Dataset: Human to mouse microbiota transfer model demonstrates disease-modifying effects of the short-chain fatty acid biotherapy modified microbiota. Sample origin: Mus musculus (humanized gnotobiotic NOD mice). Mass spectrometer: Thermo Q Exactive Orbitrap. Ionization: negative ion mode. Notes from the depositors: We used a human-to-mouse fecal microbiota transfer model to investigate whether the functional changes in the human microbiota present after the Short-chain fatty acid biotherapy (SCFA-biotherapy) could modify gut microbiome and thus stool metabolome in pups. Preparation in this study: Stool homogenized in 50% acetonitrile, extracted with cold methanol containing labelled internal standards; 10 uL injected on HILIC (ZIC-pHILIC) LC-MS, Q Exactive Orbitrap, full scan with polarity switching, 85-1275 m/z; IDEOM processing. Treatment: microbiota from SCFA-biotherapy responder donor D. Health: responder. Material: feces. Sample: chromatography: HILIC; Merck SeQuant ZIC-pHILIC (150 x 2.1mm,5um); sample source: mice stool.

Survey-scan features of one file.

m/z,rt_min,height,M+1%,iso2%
285.2434,3.58,4.1e6,-,-
92.0657,3.58,3.4e6,-,-
299.2590,3.59,5.4e7,25,-
279.2832,3.59,7.3e6,-,-
294.2160,3.59,3.8e6,-,-
271.2276,3.61,1.7e7,-,-
213.1857,3.62,2.7e7,-,-
289.1278,3.62,2.2e7,-,-
199.1700,3.64,2.2e7,14,-
396.1845,3.64,1.4e7,-,-
509.2873,3.64,1.1e7,-,-
553.3186,3.64,5.2e6,-,-
495.3080,3.64,5.0e6,-,-
379.1404,3.64,4.3e6,-,-
507.2729,3.64,4.1e6,-,-
320.2283,3.64,3.7e6,-,-
394.1686,3.65,2.7e7,-,-
293.1758,3.65,3.4e6,-,-
501.1723,3.67,9.9e6,-,-
486.2235,3.67,9.8e6,41,-
289.6295,3.67,7.4e6,-,-
491.2775,3.67,5.3e6,-,-
535.3023,3.67,4.4e6,-,-
265.2169,3.67,3.7e6,-,-
272.2312,3.67,3.6e6,-,-
313.2381,3.68,8.4e7,-,-
483.3114,3.68,8.6e6,-,-
382.1692,3.68,4.1e6,-,-
510.2901,3.68,3.8e6,-,-
281.1304,3.70,1.2e7,37,-
380.1526,3.70,1.1e7,18,-
309.2067,3.70,4.7e6,-,-
395.1716,3.71,6.0e6,-,-
488.2750,3.71,4.3e6,-,-
408.1480,3.71,3.7e6,-,-
255.1329,3.71,3.6e6,-,-
314.2416,3.73,1.7e7,-,-
569.3125,3.73,5.8e6,-,-
315.2544,3.76,1.5e7,-,-
583.2777,3.76,5.2e6,-,-
496.2691,3.77,8.4e6,-,-
171.1387,3.77,6.8e6,-,-
281.1987,3.79,4.5e6,-,-
323.1241,3.80,1.3e7,-,-
482.2518,3.80,1.2e7,-,-
571.2871,3.80,4.3e6,-,-
394.1322,3.82,7.9e6,-,-
337.3109,3.82,5.5e6,-,-
531.2984,3.85,6.3e6,-,-
179.0910,3.86,6.6e6,-,-
157.1232,3.88,1.5e7,-,-
323.6261,3.88,4.7e6,-,-
412.1792,3.89,8.4e6,-,-
316.2572,3.89,3.5e6,-,-
279.2072,3.91,9.6e6,-,-
359.1891,3.91,4.9e6,-,-
498.2886,3.92,7.3e6,-,-
281.2806,3.95,6.8e6,-,-
361.1500,3.97,5.1e6,-,-
291.1370,3.98,5.1e6,-,-
316.6322,3.98,3.6e6,-,-
556.3260,4.00,6.3e6,-,-
478.2934,4.00,4.1e6,-,-
476.2776,4.01,5.0e6,-,-
485.3263,4.03,8.1e6,-,-
287.2226,4.03,6.2e6,-,-
281.2902,4.03,3.3e6,-,-
155.1075,4.06,1.2e7,27,-
453.2817,4.07,9.2e6,-,-
279.2920,4.09,8.0e6,-,-
281.1970,4.09,5.4e6,-,-
553.3191,4.09,3.8e6,-,-
322.2433,4.09,3.8e6,-,-
311.2224,4.10,1.2e7,35,-
565.2824,4.10,8.3e6,45,-
395.1668,4.12,4.9e6,-,-
403.2694,4.16,6.6e6,-,-
281.2160,4.16,3.8e6,-,-
425.2501,4.22,3.7e6,-,-
279.2072,4.24,8.4e6,-,-
279.1914,4.24,4.4e6,-,-
353.2692,4.25,6.6e6,-,-
279.2584,4.25,6.2e6,-,-
579.2630,4.25,3.4e6,-,-
179.0910,4.37,6.8e6,-,-
313.1081,4.37,4.4e6,-,-
457.3681,4.41,4.2e7,-,-
359.1891,4.41,3.8e6,-,-
243.1709,4.44,7.4e6,-,-
323.6259,4.44,3.7e6,-,-
580.3243,4.44,3.5e6,-,-
458.3715,4.45,1.5e7,-,-
473.3628,4.47,2.0e7,35,-
297.1129,4.47,4.9e6,-,-
438.2619,4.48,6.3e7,-,-
452.2777,4.48,3.9e7,-,-
279.2071,4.50,5.2e6,-,-
389.2697,4.51,4.7e6,-,-
282.1382,4.53,6.5e7,45,-
439.2653,4.53,1.5e7,27,-
410.1638,4.53,3.7e6,-,-
512.2681,4.54,9.8e6,-,-
581.2782,4.54,6.3e6,-,-
471.3469,4.54,4.5e6,-,-
518.3195,4.54,4.0e6,-,-
323.1239,4.57,1.0e7,-,-
331.2482,4.57,9.0e6,23,-
251.0559,4.57,6.4e6,-,-
279.2834,4.57,4.4e6,-,-
290.6373,4.59,2.4e7,-,-
295.1554,4.59,8.0e6,42,-
424.2465,4.60,1.4e7,-,-
513.2714,4.60,3.5e6,-,-
517.3170,4.62,9.8e6,-,-
405.2649,4.62,8.7e6,-,-
489.3565,4.62,5.0e6,-,-
330.2032,4.62,3.6e6,-,-
487.3420,4.63,1.7e7,38,-
129.0555,4.63,4.5e6,-,-
290.1357,4.65,6.6e7,-,-
391.2857,4.65,1.7e7,25,-
339.1558,4.65,1.4e7,19,-
296.1633,4.65,8.9e6,42,-
503.3362,4.65,6.3e6,-,-
316.6326,4.65,5.7e6,-,-
182.0458,4.65,5.2e6,-,-
229.1553,4.65,5.0e6,-,-
649.3441,4.65,4.8e6,-,-
514.2836,4.66,9.5e7,30,8
112.9854,4.66,1.3e7,-,-
239.0564,4.66,4.1e6,-,-
941.5096,4.66,3.6e6,-,-
410.2287,4.66,3.6e6,-,-
619.2974,4.68,4.1e6,-,-
409.2225,4.69,5.2e6,-,-
227.1289,4.69,4.3e6,-,-
423.2738,4.69,3.3e6,-,-
343.2121,4.71,4.3e7,20,-
329.2325,4.71,1.4e7,21,-
637.3080,4.71,7.6e6,33,-
275.1137,4.71,6.9e6,-,-
288.6194,4.71,6.3e6,-,-
187.0884,4.71,5.7e6,-,-
263.1300,4.71,5.3e6,-,-
409.2855,4.71,4.7e6,-,-
295.1299,4.71,3.8e6,-,-
591.3168,4.71,3.5e6,-,-
347.2439,4.71,3.4e6,-,-
317.6401,4.71,3.3e6,40,-
283.1460,4.72,5.9e8,36,-
249.1495,4.72,3.8e7,37,-
257.1475,4.72,2.0e7,31,-
196.0937,4.72,1.9e7,15,-
345.2284,4.72,1.5e7,21,-
327.2170,4.72,1.3e7,16,-
393.1949,4.72,1.2e7,-,-
499.3062,4.72,1.0e7,32,-
164.1130,4.72,1.0e7,19,-
171.1025,4.72,8.7e6,-,-
305.1243,4.72,7.0e6,37,-
204.0913,4.72,5.9e6,-,-
163.1051,4.72,5.9e6,-,-
172.1106,4.72,5.5e6,26,-
359.2073,4.72,5.5e6,31,-
186.0806,4.72,5.0e6,-,-
234.1093,4.72,5.0e6,46,-
273.1346,4.72,4.3e6,-,-
300.1404,4.72,4.1e6,43,-
411.2375,4.72,4.0e6,34,-
273.1708,4.72,3.8e6,-,-
402.1955,4.72,3.7e6,-,-
427.2333,4.72,3.5e6,-,-
567.2990,4.74,9.1e7,35,10
250.1574,4.74,4.8e7,32,-
501.3215,4.74,2.8e7,-,-
291.1441,4.74,2.6e7,38,-
295.6088,4.74,1.1e7,30,-
210.1260,4.74,7.5e6,34,-
195.0857,4.74,4.7e6,-,-
242.1068,4.74,4.4e6,-,-
194.0782,4.74,4.2e6,-,-
301.2015,4.74,3.7e6,-,-
263.6292,4.75,3.5e6,-,-
235.1174,4.99,5.4e6,-,-
407.2798,5.01,1.8e8,26,5
250.1574,5.01,5.2e7,31,-
196.0938,5.01,1.7e7,28,-
305.1249,5.01,1.1e7,40,-
243.1711,5.01,1.1e7,12,-
502.3249,5.01,8.7e6,-,-
238.1081,5.01,7.9e6,16,-
300.1928,5.01,4.4e6,-,-
421.2597,5.01,3.8e6,-,-
183.1024,5.01,3.5e6,-,-
343.2123,5.02,7.9e7,22,-
345.2284,5.02,3.8e7,19,-
295.6090,5.02,3.0e7,28,-
171.1025,5.02,2.3e7,-,-
172.1106,5.02,2.0e7,25,-
359.2071,5.02,1.6e7,21,-
